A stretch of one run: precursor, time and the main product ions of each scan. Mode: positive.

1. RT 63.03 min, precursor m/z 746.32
    184.0357 1.00
    605.5876 0.84
    727.7744 0.25
    604.5892 0.12
    728.7203 0.09
    365.3130 0.04
    378.2829 0.04
    685.6432 0.04
    379.3399 0.04
    393.3386 0.04
    407.3969 0.03
    709.6816 0.03
    364.3029 0.03
    729.5457 0.03
    392.3474 0.03
    687.8251 0.02
    303.9977 0.02

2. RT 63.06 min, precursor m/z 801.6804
    184.0938 1.00
    783.8029 0.19
    660.7205 0.15
    659.7281 0.02

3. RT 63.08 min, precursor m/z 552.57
    535.5328 1.00
    534.6561 0.79
    496.3328 0.62
    285.2713 0.23
    517.5776 0.19
    284.2939 0.15
    296.2960 0.10
    495.1389 0.10
    506.5963 0.10
    286.3000 0.07
    533.7165 0.07
    297.3456 0.05
    270.2634 0.03
    352.3762 0.03
    269.2962 0.03
    268.2972 0.03
    283.2517 0.03
    311.3421 0.03

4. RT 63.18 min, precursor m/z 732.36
    184.0728 1.00
    475.3368 0.15
    181.0832 0.08
    675.5911 0.04
    113.9428 0.03
    95.0849 0.03
    200.0036 0.03
    234.1983 0.03
    342.1830 0.03
    302.1490 0.03
    249.1446 0.03
    502.1901 0.03
    628.9708 0.03
    629.0190 0.03
    145.8555 0.03
    257.7188 0.02
    257.7321 0.02

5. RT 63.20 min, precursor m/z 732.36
    184.0375 1.00
    420.3792 0.99
    714.7694 0.79
    364.3085 0.61
    392.3364 0.42
    713.8246 0.36
    591.7104 0.21
    313.3318 0.16
    671.8242 0.12
    672.7224 0.11
    676.6381 0.10
    341.3575 0.07
    675.7402 0.07
    673.8156 0.06
    657.8988 0.06
    475.5350 0.04
    393.3300 0.04
    599.7188 0.04

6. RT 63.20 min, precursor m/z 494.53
    439.2020 1.00
    383.1396 0.71
    242.2475 0.57
    327.0771 0.22
    214.2162 0.16
    476.5215 0.13
    270.2786 0.12
    242.2841 0.10
    270.3146 0.09
    340.3575 0.09
    284.2948 0.08
    186.1843 0.08

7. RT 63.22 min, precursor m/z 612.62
    612.6269 1.00
    440.4444 0.21
    412.4136 0.18
    384.3824 0.12
    263.2555 0.07
    394.4393 0.06
    356.3512 0.06
    262.2522 0.06
    594.6165 0.06
    366.4077 0.06
    338.3768 0.04
    556.3962 0.03
    426.4297 0.03
    454.4606 0.03
    357.0658 0.02
    578.6215 0.02
    352.3924 0.02
    310.3453 0.02

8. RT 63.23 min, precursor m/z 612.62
    594.7421 1.00
    440.5142 0.67
    412.4686 0.56
    384.4251 0.36
    356.3371 0.31
    556.4810 0.22
    595.5905 0.21
    577.6289 0.19
    357.1010 0.19
    578.6904 0.12
    426.5202 0.10
    262.2740 0.10
    593.8790 0.09
    263.3158 0.09
    355.2339 0.08
    576.7169 0.07
    264.2624 0.06
    422.4855 0.04

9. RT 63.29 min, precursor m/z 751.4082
    734.4007 1.00
    371.0312 0.25
    340.0085 0.14
    373.0437 0.13
    372.0712 0.11
    695.6204 0.11
    377.4101 0.10
    732.8979 0.07
    566.2805 0.06
    636.1834 0.06
    622.3044 0.05
    364.3015 0.05
    390.3418 0.05
    594.3542 0.04
    580.2622 0.04
    664.4801 0.04
    524.2172 0.04
    538.2844 0.04

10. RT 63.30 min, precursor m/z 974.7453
    956.8578 1.00
    632.6813 0.69
    650.6668 0.14
    309.3488 0.10
    914.8911 0.08
    603.5925 0.06
    614.7507 0.06
    958.0011 0.05
    938.7357 0.05
    900.8993 0.04
    297.2964 0.04
    310.3058 0.04
    936.9709 0.03
    898.9440 0.03
    894.2192 0.03
    840.6599 0.02
    839.7864 0.02
    944.6067 0.02

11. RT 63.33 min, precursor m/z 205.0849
    163.9673 1.00
    205.0846 0.99
    188.1719 0.82
    200.1237 0.81
    104.8795 0.79
    121.1003 0.79
    102.9390 0.70

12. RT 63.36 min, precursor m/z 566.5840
    267.2838 1.00
    548.6553 0.19
    300.3403 0.16
    312.3710 0.05
    295.3146 0.04
    549.5992 0.03
    267.9343 0.03
    239.2622 0.02
    282.3374 0.02

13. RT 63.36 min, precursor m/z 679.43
    511.2397 1.00
    309.2771 0.66
    623.4100 0.55
    619.6483 0.45
    396.3444 0.41
    184.0724 0.41
    605.3724 0.32
    566.3441 0.26
    280.2590 0.24
    310.2815 0.20
    217.1175 0.20
    214.1495 0.18
    397.3476 0.17
    97.1005 0.17
    121.1016 0.17
    108.9258 0.16
    575.6651 0.16
    282.2786 0.15

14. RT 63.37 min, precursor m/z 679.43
    623.4218 1.00
    567.3748 0.27
    661.7507 0.09
    660.7958 0.03
    511.3265 0.02
    662.7119 0.02

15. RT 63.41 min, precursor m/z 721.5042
    184.0455 1.00
    703.7319 0.91
    686.7950 0.54
    704.7518 0.44
    702.7986 0.40
    665.4453 0.33
    661.7047 0.17
    660.7834 0.17
    580.6793 0.16
    685.9695 0.15
    256.2108 0.14
    663.6963 0.12
    255.2573 0.11
    647.7620 0.11
    662.7061 0.10
    185.0892 0.10
    644.6961 0.09
    675.7318 0.06

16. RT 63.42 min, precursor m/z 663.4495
    495.2637 1.00
    551.3266 0.78
    607.3887 0.26
    439.2015 0.13
    663.4510 0.04

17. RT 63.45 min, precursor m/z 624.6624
    606.8023 1.00
    607.7548 0.35
    368.4258 0.08
    588.8077 0.07
    605.7760 0.07
    369.2564 0.04
    566.6934 0.04

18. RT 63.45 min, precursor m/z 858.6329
    385.2726 1.00
    474.3692 0.30
    376.3926 0.20
    184.0728 0.19
    91.0536 0.09
    119.0851 0.08
    105.0694 0.07
    93.0693 0.07
    131.0851 0.07
    133.1008 0.06
    95.0850 0.06
    145.1008 0.05
    107.0851 0.05
    117.0694 0.05
    121.1008 0.04
    185.0764 0.04
    159.1162 0.04
    147.1165 0.04

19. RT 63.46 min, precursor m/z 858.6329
    474.4028 1.00
    385.2860 0.18
    840.7151 0.13
    717.7129 0.02
    475.1210 0.02

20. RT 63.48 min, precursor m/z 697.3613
    680.6395 1.00
    309.3379 0.95
    679.8922 0.83
    323.3647 0.69
    310.3045 0.64
    641.5950 0.35
    678.7513 0.24
    311.3013 0.23
    339.9828 0.15
    305.3126 0.11
    566.6434 0.07
    640.7598 0.05
    661.8269 0.03
    585.4516 0.03
    669.8490 0.02
    639.8356 0.02

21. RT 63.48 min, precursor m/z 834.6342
    389.3036 1.00
    184.0727 0.67
    348.3614 0.62
    95.0849 0.32
    93.0692 0.28
    446.3376 0.26
    91.0536 0.23
    105.0693 0.23
    121.1006 0.23
    119.0850 0.21
    107.0850 0.21
    133.1007 0.19
    131.0850 0.15
    109.1006 0.14
    135.1164 0.14
    147.1163 0.10
    145.1008 0.10
    443.3501 0.07

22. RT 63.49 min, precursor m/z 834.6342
    446.3536 1.00
    389.3394 0.23
    816.7497 0.17
    392.3346 0.07
    472.4240 0.05
    693.6755 0.05
    443.4512 0.05
    444.4298 0.03
    418.3466 0.02
    447.0035 0.02
    474.4276 0.02

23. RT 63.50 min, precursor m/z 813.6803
    184.0595 1.00
    795.8351 0.31
    628.5980 0.09
    700.6658 0.07
    672.7518 0.04
    701.7605 0.04
    794.9806 0.03
    753.7126 0.03
    475.4048 0.02
    612.7092 0.02
    755.7809 0.02

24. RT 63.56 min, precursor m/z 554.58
    201.1265 1.00
    255.2306 0.98
    309.2773 0.69
    297.3327 0.46
    499.3324 0.43
    296.3299 0.36
    535.5978 0.29
    536.5721 0.21
    300.3255 0.19
    508.5296 0.18
    123.1166 0.16
    286.2137 0.15
    322.9636 0.13
    389.3811 0.13
    221.1674 0.12
    126.1651 0.12
    146.9150 0.12
    223.1178 0.11

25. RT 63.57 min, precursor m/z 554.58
    537.5817 1.00
    201.1500 0.72
    536.7430 0.38
    519.6290 0.35
    255.2973 0.30
    173.1471 0.21
    309.3025 0.15
    479.5583 0.14
    499.4528 0.12
    535.7275 0.11
    501.5741 0.10
    508.5795 0.05
    145.1151 0.05
    219.2053 0.04
    498.4836 0.03
    478.8870 0.03
    172.0677 0.03
    155.1491 0.02

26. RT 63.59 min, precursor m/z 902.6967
    184.0379 1.00
    884.8817 0.14
    842.7409 0.12
    885.8571 0.11
    761.7006 0.11
    592.6206 0.07
    883.9658 0.07
    843.6998 0.06
    309.3344 0.05
    717.6854 0.03
    283.1776 0.03
    841.7933 0.03
    867.8504 0.03
    719.7098 0.02

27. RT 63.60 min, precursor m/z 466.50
    298.3163 1.00
    448.4850 0.60
    239.2000 0.07
    449.3919 0.05
    354.4019 0.05
    225.1206 0.05
    382.4260 0.05
    85.1088 0.05
    338.3918 0.05
    183.1301 0.04
    127.1413 0.04
    253.3105 0.03
    421.4362 0.03
    420.5129 0.03
    406.4589 0.03
    309.3524 0.03
    356.4127 0.03
    422.7728 0.03

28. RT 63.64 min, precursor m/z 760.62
    619.6590 1.00
    393.3345 0.18
    184.0973 0.17
    742.7192 0.15
    365.3172 0.14
    364.3084 0.12
    392.3497 0.12
    394.3159 0.10
    447.3898 0.09
    366.2893 0.06
    448.3644 0.06
    396.4121 0.05
    446.4067 0.05
    368.3707 0.04
    741.7495 0.04
    397.4055 0.03
    369.3797 0.03
    367.3931 0.03

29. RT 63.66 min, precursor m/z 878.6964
    184.0466 1.00
    737.7502 0.21
    860.9408 0.06
    311.3189 0.05
    312.3833 0.04
    819.7891 0.03
    861.8695 0.03
    185.0714 0.03
    859.8972 0.03
    564.5713 0.03
    695.7460 0.02
    693.7637 0.02
    819.0808 0.02

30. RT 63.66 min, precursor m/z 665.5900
    553.3327 1.00
    609.3933 0.73
    497.2697 0.49
    552.3298 0.48
    496.2672 0.32
    608.3888 0.16
    309.2778 0.06
    495.2640 0.05
    311.2930 0.04
    648.5435 0.04
    551.3334 0.04
    310.2828 0.04
    441.2102 0.03
    312.2972 0.03
    609.4814 0.02
    500.5026 0.02
    440.2068 0.02
    582.6116 0.02

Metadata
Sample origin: Homo sapiens
MS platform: LTQ Orbitrap Velos
Preparation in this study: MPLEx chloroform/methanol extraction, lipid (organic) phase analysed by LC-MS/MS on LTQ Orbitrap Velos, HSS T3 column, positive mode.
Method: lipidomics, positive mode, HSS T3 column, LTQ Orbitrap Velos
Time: 12 h
Treatment: mock infection
Material: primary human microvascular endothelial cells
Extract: MPLEx chloroform phase (lipids)
Title: Primary human microvascular endothelial cells lipidome response to an icMERS (GNPS)
